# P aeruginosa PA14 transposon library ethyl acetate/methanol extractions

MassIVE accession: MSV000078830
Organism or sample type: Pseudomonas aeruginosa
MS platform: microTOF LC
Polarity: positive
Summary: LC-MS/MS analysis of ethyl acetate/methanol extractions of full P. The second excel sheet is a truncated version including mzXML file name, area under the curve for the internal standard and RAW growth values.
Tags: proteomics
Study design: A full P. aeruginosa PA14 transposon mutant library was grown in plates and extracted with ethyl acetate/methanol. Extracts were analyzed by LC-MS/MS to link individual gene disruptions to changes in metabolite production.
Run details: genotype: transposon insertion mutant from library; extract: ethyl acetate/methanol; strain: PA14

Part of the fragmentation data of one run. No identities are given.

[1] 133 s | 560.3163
- 330.201/554
- 328.162/655
- 316.167/696
- 245.116/2223
- 244.137/500
- 232.106/1405
- 231.100/7094
- 227.104/554
- 218.121/1027
- 217.122/9999
- 204.112/1088
- 203.107/5292
- 199.110/825
- 185.093/669
- 183.154/547
- 169.097/1088
- 141.104/540
- 86.098/561

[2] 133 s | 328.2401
- 323.170/260
- 322.177/417
- 230.161/814
- 229.157/9999
- 226.125/431
- 215.141/2866
- 213.129/917
- 208.109/458
- 207.095/383
- 199.108/280
- 194.077/280
- 185.154/260
- 183.151/1833
- 173.049/301
- 169.134/841
- 86.097/561
- 73.078/274
- 70.067/2044

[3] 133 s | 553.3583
- 440.258/223
- 407.261/213
- 343.203/296
- 327.172/172
- 310.219/421
- 292.203/177
- 245.134/538
- 244.133/9999
- 229.152/481
- 227.104/236
- 213.096/247
- 212.110/655
- 211.145/1905
- 197.130/177
- 183.151/881
- 169.137/321
- 147.079/1183
- 70.069/172

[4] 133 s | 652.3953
- 634.358/896
- 419.237/348
- 340.208/625
- 339.204/1894
- 323.182/456
- 322.179/1106
- 321.190/993
- 315.176/1617
- 314.173/9999
- 276.173/752
- 244.138/348
- 226.125/476
- 217.120/1894
- 211.143/476
- 209.099/917
- 208.110/1152
- 198.129/507
- 86.101/369

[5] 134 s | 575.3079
- 575.315/1242
- 429.216/2632
- 428.211/9999
- 331.160/3283
- 323.167/1810
- 245.132/3452
- 244.127/1999
- 234.117/1158
- 226.123/3283
- 217.137/9452
- 216.101/1747
- 213.079/1305
- 201.123/1600
- 198.122/1494
- 195.117/1305
- 120.086/3916
- 115.089/1516
- 70.069/1389

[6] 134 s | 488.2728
- 341.182/3994
- 322.678/607
- 261.145/671
- 259.113/591
- 245.124/3674
- 244.133/9999
- 227.110/543
- 218.135/862
- 217.137/5829
- 201.125/607
- 187.126/543
- 183.152/1390
- 147.079/782
- 143.119/527
- 120.086/2683
- 98.068/559
- 86.103/751
- 70.066/559

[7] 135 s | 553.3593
- 440.247/240
- 343.198/278
- 310.218/278
- 292.204/157
- 245.134/759
- 244.133/9999
- 227.105/475
- 213.123/125
- 212.146/271
- 211.147/2408
- 197.133/240
- 184.152/143
- 183.153/1222
- 169.136/250
- 147.079/1067
- 130.055/119
- 86.099/133
- 70.068/181

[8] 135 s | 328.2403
- 321.191/286
- 230.157/1149
- 229.157/5068
- 217.141/213
- 216.144/1379
- 215.142/9999
- 213.124/572
- 211.142/263
- 190.032/314
- 184.156/331
- 183.150/773
- 178.032/213
- 172.043/207
- 171.076/202
- 169.133/370
- 98.062/202
- 86.098/521
- 70.068/880

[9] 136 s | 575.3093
- 575.311/4228
- 530.292/1587
- 429.212/2079
- 428.216/8920
- 350.212/745
- 331.164/5815
- 323.173/1025
- 266.126/716
- 246.136/773
- 245.133/2668
- 234.117/787
- 229.155/829
- 226.130/1601
- 218.138/674
- 217.135/9999
- 215.137/759
- 198.130/1321
- 120.083/913

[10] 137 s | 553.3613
- 440.251/200
- 343.198/272
- 310.215/444
- 292.206/182
- 246.137/115
- 245.134/1032
- 244.133/9999
- 227.106/622
- 212.150/274
- 211.148/2883
- 197.132/224
- 184.154/145
- 183.152/1515
- 169.135/288
- 147.079/1681
- 130.051/227
- 86.099/241
- 70.067/251

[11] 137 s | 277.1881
- 264.210/1999
- 244.133/3122
- 227.107/1767
- 211.146/9999
- 197.129/1355
- 194.123/1071
- 184.154/1277
- 183.153/8178
- 170.138/942
- 169.138/5615
- 147.079/2890
- 130.053/4736
- 115.093/1006
- 98.062/1781
- 86.096/2142
- 84.045/1781
- 72.084/1045
- 70.066/2284

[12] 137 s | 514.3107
- 416.222/2212
- 415.220/9999
- 397.205/1152
- 383.195/1127
- 355.195/1147
- 318.170/1013
- 302.138/1095
- 285.129/1080
- 284.125/8437
- 261.145/1199
- 254.153/1379
- 243.135/1736
- 197.132/2154
- 187.073/2036
- 169.137/1416
- 159.081/1080
- 155.083/4660
- 127.089/1183
